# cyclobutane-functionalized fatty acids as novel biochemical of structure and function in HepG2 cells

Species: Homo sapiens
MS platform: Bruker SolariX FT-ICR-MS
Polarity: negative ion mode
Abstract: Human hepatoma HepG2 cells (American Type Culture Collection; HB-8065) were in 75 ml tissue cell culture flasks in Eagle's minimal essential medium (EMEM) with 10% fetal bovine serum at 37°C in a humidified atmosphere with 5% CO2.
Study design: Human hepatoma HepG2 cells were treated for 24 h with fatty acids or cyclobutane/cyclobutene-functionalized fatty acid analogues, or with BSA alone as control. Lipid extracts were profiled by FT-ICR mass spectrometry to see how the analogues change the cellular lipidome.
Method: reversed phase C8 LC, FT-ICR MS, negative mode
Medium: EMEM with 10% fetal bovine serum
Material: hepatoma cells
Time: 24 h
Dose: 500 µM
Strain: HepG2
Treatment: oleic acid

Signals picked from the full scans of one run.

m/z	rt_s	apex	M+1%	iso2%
804.559	1731	1.0e5	-	-
671.069	1732	1.3e5	-	-
889.732	1732	1.2e5	-	-
857.654	1733	1.2e5	-	-
946.746	1736	1.0e5	-	-
464.904	1742	7.2e4	-	-
671.069	1747	1.1e5	-	-
878.730	1749	1.2e5	-	-
301.269	1749	8.1e4	-	-
943.770	1751	1.2e5	92	-
747.549	1753	1.2e5	-	-
827.085	1755	1.1e5	-	-
974.775	1756	1.0e5	-	-
319.286	1759	1.3e5	63	-
906.761	1760	1.2e5	-	-
649.854	1761	6.6e4	-	-
958.817	1761	1.0e5	-	-
310.614	1761	7.6e4	-	-
743.527	1769	7.6e4	-	-
946.744	1772	1.2e5	-	-
1011.833	1773	7.9e4	-	-
827.084	1773	7.7e4	-	-
750.568	1774	7.9e4	-	-
743.526	1776	1.2e5	-	-
649.433	1779	8.2e4	-	-
1211.959	1782	1.1e5	-	-
766.522	1784	9.9e4	-	-
927.740	1785	7.7e4	-	-
1212.963	1787	1.1e5	-	-
309.942	1789	6.4e4	-	-
827.085	1790	1.1e5	-	-
671.068	1790	1.0e5	-	-
748.553	1790	9.2e4	-	-
750.568	1790	9.1e4	-	-
806.572	1796	8.4e4	-	-
988.836	1797	9.5e4	-	-
1004.611	1798	1.1e5	-	-
778.534	1799	1.1e5	-	-
958.791	1801	9.9e4	-	-
748.552	1805	1.1e5	-	-
764.506	1808	1.0e5	-	-
958.792	1812	8.9e4	-	-
799.587	1815	1.0e5	-	-
854.569	1815	9.9e4	-	-
827.085	1827	1.1e5	-	-
947.749	1827	1.0e5	-	-
957.786	1829	1.2e5	-	-
744.539	1834	7.4e4	-	-
748.553	1835	9.1e4	-	-
931.763	1837	7.9e4	-	-
806.573	1839	1.2e5	-	-
827.085	1843	1.0e5	-	-
764.507	1846	9.6e4	-	-
671.069	1846	9.0e4	-	-
767.525	1847	9.1e4	-	-
854.569	1849	9.8e4	-	-
827.084	1849	8.7e4	-	-
947.748	1855	8.2e4	-	-
832.589	1856	8.8e4	-	-
748.552	1857	1.1e5	-	-
766.523	1858	1.1e5	-	-
931.763	1861	8.4e4	-	-
805.561	1864	1.1e5	-	-
778.533	1867	1.0e5	-	-
716.509	1869	7.4e4	-	-
766.523	1870	1.2e5	-	-
827.084	1870	1.1e5	-	-
671.069	1870	1.0e5	-	-
887.712	1871	7.1e4	-	-
946.746	1875	1.1e5	-	-
718.524	1877	1.0e5	-	-
766.522	1886	1.2e5	-	-
718.525	1886	1.2e5	-	-
831.576	1886	9.8e4	-	-
748.553	1889	8.6e4	-	-
806.574	1895	1.2e5	-	-
748.553	1899	9.3e4	-	-
831.575	1903	8.8e4	-	-
946.744	1904	1.1e5	-	-
827.084	1905	8.4e4	-	-
929.756	1909	1.1e5	-	-
459.196	1909	6.3e4	-	-
806.574	1912	1.2e5	-	-
671.069	1913	1.1e5	-	-
831.575	1915	9.8e4	-	-
718.525	1915	9.6e4	-	-
766.522	1917	1.2e5	-	-
807.576	1923	6.9e4	-	-
793.514	1924	7.5e4	-	-
718.524	1925	7.8e4	-	-
778.534	1926	1.2e5	-	-
805.562	1929	1.2e5	-	-
827.085	1929	9.4e4	-	-
766.522	1935	1.2e5	-	-
764.506	1935	8.0e4	-	-
827.082	1938	9.8e4	-	-
751.516	1940	1.1e5	-	-
981.099	1941	8.1e4	-	-
778.533	1943	1.3e5	-	-
805.561	1943	9.5e4	-	-
764.506	1949	1.2e5	-	-
766.523	1951	1.1e5	-	-
805.561	1957	1.0e5	-	-
751.516	1958	9.5e4	-	-
858.601	1961	1.0e5	-	-
855.573	1964	8.1e4	-	-
831.575	1967	1.1e5	-	-
831.575	1975	9.5e4	-	-
827.084	1978	1.1e5	-	-
805.561	1981	8.4e4	-	-
751.516	1983	1.3e5	-	-
766.522	1984	1.3e5	-	-
764.507	1989	8.1e4	-	-
807.577	1991	1.0e5	-	-
718.525	1998	1.1e5	-	-
793.516	2003	9.2e4	-	-
671.069	2004	9.7e4	-	-
805.561	2007	1.2e5	-	-
778.533	2009	1.1e5	-	-
649.371	2010	6.7e4	-	-
807.575	2013	8.2e4	-	-
764.507	2019	8.5e4	-	-
858.601	2020	1.2e5	-	-
671.068	2023	1.1e5	-	-
764.506	2031	9.1e4	-	-
827.084	2034	9.8e4	-	-
805.561	2035	9.6e4	-	-
716.508	2035	7.2e4	-	-
671.068	2036	7.5e4	-	-
827.086	2045	1.2e5	-	-
831.575	2050	8.8e4	-	-
858.601	2052	1.1e5	-	-
766.522	2053	1.3e5	-	-
855.573	2054	1.0e5	-	-
671.068	2054	1.1e5	-	-
807.575	2059	9.2e4	-	-
805.561	2060	9.5e4	-	-
793.517	2063	9.0e4	-	-
751.516	2064	1.1e5	-	-
716.509	2066	7.4e4	-	-
778.533	2069	9.6e4	-	-
855.573	2071	1.2e5	-	-
805.561	2088	1.2e5	-	-
981.099	2089	1.0e5	-	-
807.576	2096	1.1e5	-	-
827.085	2096	1.0e5	-	-
855.573	2097	9.9e4	-	-
747.548	2101	8.3e4	-	-
819.531	2106	1.1e5	-	-
807.576	2107	1.3e5	-	-
831.575	2111	1.1e5	-	-
747.550	2114	1.2e5	-	-
855.573	2121	1.1e5	-	-
766.522	2122	1.0e5	-	-
747.550	2124	1.2e5	-	-
827.084	2127	1.1e5	-	-
778.533	2128	9.3e4	-	-
805.561	2132	1.2e5	-	-
858.601	2142	1.2e5	-	-
827.084	2145	1.1e5	-	-
671.069	2145	1.0e5	-	-
807.576	2147	1.1e5	-	-
751.516	2148	1.0e5	-	-
805.560	2149	1.3e5	-	-
804.544	2152	8.4e4	-	-
831.575	2155	1.2e5	-	-
807.576	2164	9.4e4	-	-
747.551	2167	9.1e4	-	-
831.575	2169	1.1e5	-	-
778.534	2171	8.6e4	-	-
855.573	2174	1.1e5	-	-
764.507	2180	8.9e4	-	-
778.532	2180	7.4e4	-	-
766.523	2184	1.3e5	-	-
747.549	2184	9.7e4	-	-
778.533	2196	9.7e4	-	-
459.197	2199	8.6e4	-	-
831.575	2214	9.6e4	-	-
805.562	2216	1.0e5	-	-
671.068	2220	1.2e5	-	-
831.575	2223	1.3e5	-	-
778.532	2224	1.0e5	-	-
855.573	2226	1.3e5	-	-
981.102	2238	9.0e4	-	-
751.516	2241	1.0e5	-	-
778.532	2243	8.6e4	-	-
718.524	2244	9.8e4	-	-
859.604	2247	1.2e5	-	-
981.100	2249	8.2e4	-	-
831.574	2250	8.8e4	-	-
778.533	2255	8.9e4	-	-
831.575	2262	1.0e5	-	-
743.527	2263	1.3e5	-	-
981.101	2269	9.9e4	-	-
766.522	2270	1.1e5	-	-
459.197	2276	6.2e4	-	-
747.550	2278	9.6e4	-	-
766.522	2281	1.0e5	-	-
648.936	2285	7.2e4	-	-
1396.876	2286	1.2e5	-	-
778.532	2288	7.3e4	-	-
751.516	2292	8.5e4	-	-
743.526	2295	1.2e5	-	-
1396.877	2297	9.7e4	-	-
671.069	2298	1.3e5	-	-
751.516	2301	1.1e5	-	-
805.561	2301	9.3e4	-	-
831.575	2303	8.7e4	-	-
981.096	2306	8.1e4	-	-
859.605	2311	1.2e5	-	-
766.523	2311	1.1e5	-	-
751.516	2319	8.9e4	-	-
981.101	2327	1.1e5	-	-
459.197	2330	7.3e4	-	-
743.526	2333	1.1e5	-	-
740.509	2334	1.2e5	-	-
764.506	2346	1.0e5	-	-
827.084	2347	1.2e5	-	-
859.607	2352	9.8e4	-	-
743.527	2358	1.2e5	-	-
648.607	2358	6.6e4	-	-
827.083	2364	8.9e4	-	-
671.069	2366	1.2e5	-	-
1450.918	2366	1.1e5	-	-
855.572	2368	1.1e5	-	-
459.196	2370	7.4e4	-	-
981.100	2375	9.7e4	-	-
859.605	2382	1.1e5	-	-
766.523	2382	1.0e5	-	-
718.525	2386	7.1e4	-	-
1398.891	2388	1.1e5	-	-
1451.925	2390	1.2e5	-	-
743.527	2395	1.1e5	-	-
764.507	2395	9.2e4	-	-
981.099	2402	1.1e5	-	-
859.604	2408	1.1e5	-	-
766.522	2411	7.6e4	-	-
805.559	2421	7.9e4	-	-
751.516	2421	8.1e4	-	-
764.507	2425	1.1e5	-	-
859.604	2429	1.1e5	-	-
671.069	2429	1.2e5	-	-
766.523	2431	1.0e5	-	-
855.574	2438	1.3e5	-	-
827.086	2438	1.2e5	-	-
805.561	2440	1.2e5	-	-
1451.922	2443	1.0e5	-	-
766.523	2443	1.0e5	-	-
859.607	2446	1.0e5	-	-
764.507	2449	1.1e5	-	-
747.551	2463	7.3e4	-	-
766.523	2467	1.1e5	-	-
751.516	2468	7.7e4	-	-
859.604	2470	1.1e5	-	-
671.069	2473	1.2e5	-	-
1425.908	2485	1.3e5	-	-
831.575	2488	1.2e5	-	-
859.604	2491	9.6e4	-	-
743.526	2500	9.6e4	-	-
859.606	2507	1.1e5	-	-
805.561	2507	9.7e4	-	-
859.604	2521	1.2e5	-	-
805.561	2524	1.1e5	-	-
834.593	2528	7.1e4	-	-
1424.909	2534	1.0e5	-	-
1371.879	2539	1.3e5	96	-
1399.901	2539	1.3e5	-	-
859.607	2541	7.6e4	-	-
764.507	2544	1.2e5	-	-
805.561	2547	7.7e4	-	-
827.084	2550	1.1e5	-	-
831.641	2552	7.4e4	-	-
831.576	2555	1.0e5	-	-
1372.879	2558	1.3e5	-	-
1427.925	2558	9.0e4	-	-
671.069	2561	1.3e5	-	-
764.506	2561	1.2e5	-	-
805.561	2561	9.4e4	-	-
1397.888	2566	1.1e5	101	-
859.604	2567	1.2e5	-	-
808.580	2569	8.5e4	-	-
750.513	2581	1.2e5	-	-
740.507	2583	8.7e4	-	-
808.579	2583	8.1e4	-	-
671.068	2584	9.0e4	-	-
805.561	2590	8.2e4	-	-
743.526	2596	1.3e5	-	-
875.558	2596	7.5e4	-	-
750.568	2604	1.3e5	-	-
859.605	2606	1.1e5	-	-
750.513	2619	1.1e5	-	-
981.100	2619	1.0e5	-	-
649.135	2619	7.9e4	-	-
855.573	2622	1.3e5	-	-
751.516	2624	9.1e4	-	-
740.508	2624	7.7e4	-	-
808.579	2630	1.1e5	-	-
805.561	2630	1.1e5	-	-
859.604	2635	1.1e5	-	-
765.509	2644	8.4e4	-	-
981.100	2645	1.0e5	-	-
1428.925	2649	1.1e5	-	-
855.574	2659	1.0e5	-	-
459.198	2659	6.7e4	-	-
834.594	2660	9.0e4	-	-
750.512	2661	9.6e4	-	-
750.569	2662	1.3e5	-	-
750.513	2668	1.2e5	-	-
859.605	2671	9.8e4	-	-
808.579	2680	1.1e5	-	-
874.556	2685	7.4e4	-	-
855.573	2687	1.2e5	-	-
671.069	2695	1.2e5	-	-
808.580	2700	9.6e4	-	-
831.640	2704	8.4e4	-	-
750.569	2708	1.1e5	-	-
808.580	2711	9.0e4	-	-
671.069	2713	1.0e5	-	-
649.659	2713	5.6e4	-	-
764.506	2714	1.3e5	-	-
823.562	2714	7.6e4	-	-
740.507	2717	1.0e5	-	-
981.099	2719	7.6e4	-	-
459.197	2722	6.4e4	-	-
808.578	2727	9.7e4	-	-
750.513	2730	1.3e5	-	-
858.657	2731	8.5e4	-	-
750.568	2734	1.2e5	-	-
671.069	2735	9.9e4	-	-
855.573	2736	1.1e5	-	-
827.085	2742	1.3e5	-	-
767.525	2742	9.7e4	-	-
858.656	2745	9.6e4	-	-
834.594	2746	1.1e5	-	-
808.579	2747	9.5e4	-	-
459.197	2748	8.0e4	-	-
671.069	2749	1.2e5	-	-
981.100	2749	9.9e4	-	-
750.513	2753	1.1e5	-	-
1453.946	2757	1.2e5	-	-
859.605	2757	1.0e5	-	-
855.573	2758	1.2e5	-	-
808.579	2759	9.3e4	-	-
718.525	2760	7.4e4	-	-
671.069	2765	1.1e5	-	-
858.657	2767	1.2e5	-	-
859.604	2767	1.1e5	-	-
764.507	2768	1.1e5	-	-
714.494	2775	1.0e5	-	-
777.530	2777	1.3e5	-	-
859.606	2785	8.2e4	-	-
767.526	2787	1.0e5	-	-
981.101	2790	9.1e4	-	-
859.605	2796	9.0e4	-	-
750.569	2797	1.0e5	-	-
750.513	2799	8.6e4	-	-
858.657	2802	1.1e5	-	-
874.556	2802	7.0e4	-	-
808.579	2803	1.1e5	-	-
1455.959	2807	1.0e5	-	-
777.531	2808	1.1e5	-	-
855.574	2810	9.6e4	-	-
766.522	2811	1.3e5	-	-
831.638	2814	8.1e4	-	-
859.668	2814	6.6e4	-	-
671.069	2816	9.7e4	-	-
750.569	2818	1.1e5	-	-
808.579	2818	7.6e4	-	-
858.657	2838	9.9e4	-	-
777.530	2838	9.8e4	-	-
855.574	2846	1.1e5	-	-
808.579	2853	1.1e5	-	-
858.656	2856	9.6e4	-	-
859.604	2857	9.4e4	-	-
671.069	2858	8.3e4	-	-
808.579	2861	1.1e5	-	-
827.085	2868	1.2e5	-	-
671.069	2869	1.2e5	-	-
767.526	2869	8.0e4	-	-
750.569	2873	1.0e5	-	-
855.574	2873	1.0e5	-	-
816.557	2887	8.0e4	-	-
1429.939	2893	1.3e5	-	-
858.658	2895	1.0e5	-	-
777.531	2895	8.5e4	-	-
671.069	2896	1.2e5	-	-
808.579	2900	1.1e5	-	-
981.102	2900	1.1e5	-	-
750.512	2903	8.4e4	-	-
855.573	2906	1.2e5	-	-
898.555	2909	7.2e4	-	-
777.530	2913	1.2e5	-	-
768.539	2913	7.7e4	-	-
740.508	2918	7.0e4	-	-
858.657	2920	1.3e5	-	-
859.605	2931	1.1e5	-	-
855.574	2934	1.1e5	-	-
834.592	2934	8.3e4	-	-
750.569	2935	1.2e5	-	-
858.656	2936	1.2e5	-	-
